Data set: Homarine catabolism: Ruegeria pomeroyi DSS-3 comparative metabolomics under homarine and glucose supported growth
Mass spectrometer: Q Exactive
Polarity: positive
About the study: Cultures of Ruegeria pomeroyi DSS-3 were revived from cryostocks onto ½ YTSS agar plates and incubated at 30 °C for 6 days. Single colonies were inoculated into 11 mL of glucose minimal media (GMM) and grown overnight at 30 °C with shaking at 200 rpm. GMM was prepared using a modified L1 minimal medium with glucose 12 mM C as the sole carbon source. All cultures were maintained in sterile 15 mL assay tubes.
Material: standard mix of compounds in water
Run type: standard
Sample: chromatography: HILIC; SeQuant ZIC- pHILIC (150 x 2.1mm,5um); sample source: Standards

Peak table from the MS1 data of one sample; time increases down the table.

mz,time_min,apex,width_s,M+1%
502.1577,7.81,1.4e5,10,-
105.0450,7.81,6.8e4,23,-
292.0658,7.81,5.9e4,12,-
66.0346,7.81,4.9e4,8,-
328.1446,7.82,8.8e4,24,-
190.0499,7.86,8.1e4,16,-
538.1710,7.87,7.3e4,15,-
178.0723,7.89,1.5e5,18,-
575.1242,7.89,1.3e5,13,-
392.9777,7.89,1.0e5,13,-
89.0715,7.89,6.8e4,5,-
284.1970,7.89,3.5e4,8,-
152.0473,7.90,8.1e4,41,-
270.0848,7.90,7.4e4,17,-
91.0507,7.90,5.7e4,8,-
166.1227,7.92,2.5e5,4,-
114.0665,7.92,2.4e5,4,-
126.0663,7.92,2.0e5,5,-
117.0661,7.92,1.3e5,7,-
111.0920,7.92,1.1e5,5,-
292.1392,7.92,7.9e4,10,-
127.0867,7.92,6.6e4,6,-
139.4766,7.92,5.1e4,7,-
119.0355,7.93,7.1e4,18,-
106.0529,7.93,6.6e4,26,-
480.1752,7.93,5.9e4,7,-
138.0548,7.95,2.5e5,4,-
181.0801,7.95,9.8e4,17,-
197.0399,7.95,6.8e4,7,-
199.0373,7.95,4.8e4,6,-
91.0547,7.95,3.4e4,6,-
124.8975,7.97,1.1e5,20,-
110.0352,7.97,9.1e4,23,-
394.9759,7.97,7.8e4,12,-
536.1652,7.97,5.8e4,22,-
343.2955,7.97,5.4e4,16,-
250.9877,7.97,5.2e4,17,-
108.0811,7.98,6.0e4,10,-
407.1307,8.00,1.8e5,11,-
120.0659,8.00,6.1e4,9,-
